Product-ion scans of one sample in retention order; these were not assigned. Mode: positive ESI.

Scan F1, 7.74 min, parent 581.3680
```text
281.225=0.112
311.296=0.133
464.155=0.112
465.995=0.114
477.538=0.129
481.265=0.099
568.242=0.116
576.589=0.142
579.546=1.000
581.366=0.607
```

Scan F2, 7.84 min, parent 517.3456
```text
222.886=0.159
307.308=0.162
415.173=0.188
469.268=0.162
514.789=0.179
514.823=0.266
515.322=0.237
515.363=0.454
515.832=0.243
517.341=1.000
```

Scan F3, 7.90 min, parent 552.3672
```text
305.164=0.137
377.254=0.147
410.723=0.142
531.721=0.132
549.418=0.171
549.498=0.145
550.500=0.181
550.640=1.000
550.848=0.142
552.368=0.564
```

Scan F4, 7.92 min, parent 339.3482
```text
125.100=0.547
153.164=0.607
207.218=0.595
215.163=0.547
222.871=0.536
227.206=0.500
254.252=0.500
257.826=0.584
303.315=0.857
339.350=1.000
```

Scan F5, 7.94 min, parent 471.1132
```text
116.053=0.110
128.148=0.102
137.065=0.116
172.113=0.110
294.923=0.104
313.204=0.104
406.337=0.114
450.207=0.108
469.322=0.598
471.115=1.000
```

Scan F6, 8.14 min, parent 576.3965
```text
149.030=0.152
292.856=0.171
309.278=0.156
310.896=0.146
381.301=0.247
431.409=0.177
567.626=0.186
573.405=0.235
574.416=0.262
576.392=1.000
```

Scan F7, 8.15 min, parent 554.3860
```text
109.103=0.149
417.738=0.136
550.638=0.319
551.399=0.177
551.511=0.941
551.648=0.432
551.877=0.139
552.312=0.129
552.518=0.661
554.383=1.000
```

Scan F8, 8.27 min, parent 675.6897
```text
95.087=0.032
114.097=0.055
261.257=0.031
303.311=0.068
305.328=0.033
321.319=0.156
322.324=0.079
338.348=1.000
339.353=0.307
340.359=0.046
```

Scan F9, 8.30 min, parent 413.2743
```text
188.146=0.122
188.228=0.146
242.115=0.137
259.220=0.134
301.149=0.300
392.281=0.130
410.375=0.125
411.310=0.252
411.379=0.122
413.276=1.000
```

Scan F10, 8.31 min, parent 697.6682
```text
136.937=0.143
177.114=0.173
205.005=0.154
360.225=0.211
360.329=1.000
361.335=0.414
376.902=0.147
414.282=0.158
445.308=0.154
544.260=0.162
```

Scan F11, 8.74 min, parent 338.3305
```text
125.100=0.097
135.120=0.095
207.219=0.095
226.222=0.099
251.244=0.120
268.267=0.095
282.283=0.094
303.310=0.194
321.322=1.000
322.326=0.199
```

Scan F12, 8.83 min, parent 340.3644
```text
111.119=0.114
125.137=0.111
135.119=0.160
137.136=0.112
282.287=0.111
303.311=0.255
321.322=0.147
322.324=0.203
338.350=0.693
340.362=1.000
```

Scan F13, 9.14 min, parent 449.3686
```text
187.046=0.069
208.034=0.063
221.120=0.059
281.052=0.076
301.199=0.065
337.240=0.105
392.261=0.065
446.299=0.059
447.309=0.088
449.368=1.000
```

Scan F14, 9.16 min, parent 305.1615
```text
132.075=0.100
164.928=0.128
212.235=0.102
248.146=0.100
303.184=0.093
303.298=0.067
305.162=1.000
```

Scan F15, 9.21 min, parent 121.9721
```text
103.959=1.000
105.072=0.192
105.953=0.240
106.067=0.212
107.079=0.389
120.090=0.173
121.969=0.284
```

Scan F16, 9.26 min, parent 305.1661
```text
100.990=0.100
124.907=0.068
176.134=0.059
191.071=0.079
212.232=0.061
221.105=0.073
245.110=0.063
275.160=0.063
290.184=0.065
305.164=1.000
```

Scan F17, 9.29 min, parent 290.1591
```text
233.094=0.941
246.120=1.000
259.159=0.706
273.156=0.980
276.162=0.627
288.232=0.706
288.301=0.745
```

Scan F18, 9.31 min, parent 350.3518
```text
109.103=0.483
200.868=0.461
223.885=0.551
311.061=0.360
315.185=0.416
316.193=0.450
333.309=0.438
348.229=0.405
348.678=0.360
350.352=1.000
```

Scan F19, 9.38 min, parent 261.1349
```text
161.102=0.075
206.157=0.092
246.133=0.079
247.101=0.070
248.137=0.059
259.124=0.092
261.136=1.000
```

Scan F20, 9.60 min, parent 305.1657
```text
135.008=0.059
158.968=0.059
174.924=0.084
244.995=0.051
260.034=0.064
275.171=0.065
277.164=0.048
290.180=0.070
303.152=0.064
305.163=1.000
```

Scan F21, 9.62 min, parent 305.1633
```text
113.063=0.145
147.096=0.134
191.875=0.155
257.073=0.084
261.251=0.140
274.077=0.108
275.158=0.126
303.140=0.071
303.205=0.082
305.161=1.000
```

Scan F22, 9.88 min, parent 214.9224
```text
96.931=0.321
130.938=0.287
132.908=0.185
140.919=0.851
158.931=1.000
170.931=0.183
176.941=0.435
186.927=0.435
198.945=0.220
214.922=0.661
```

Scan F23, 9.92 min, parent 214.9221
```text
112.926=0.202
130.933=0.130
132.905=0.121
140.919=0.549
158.930=1.000
170.932=0.278
176.944=0.229
186.925=0.388
198.943=0.134
214.921=0.325
```

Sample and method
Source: Lacticaseibacillus rhamnosus
MS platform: maXis
Preparation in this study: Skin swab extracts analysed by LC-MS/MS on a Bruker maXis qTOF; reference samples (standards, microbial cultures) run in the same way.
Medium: LAC
Project: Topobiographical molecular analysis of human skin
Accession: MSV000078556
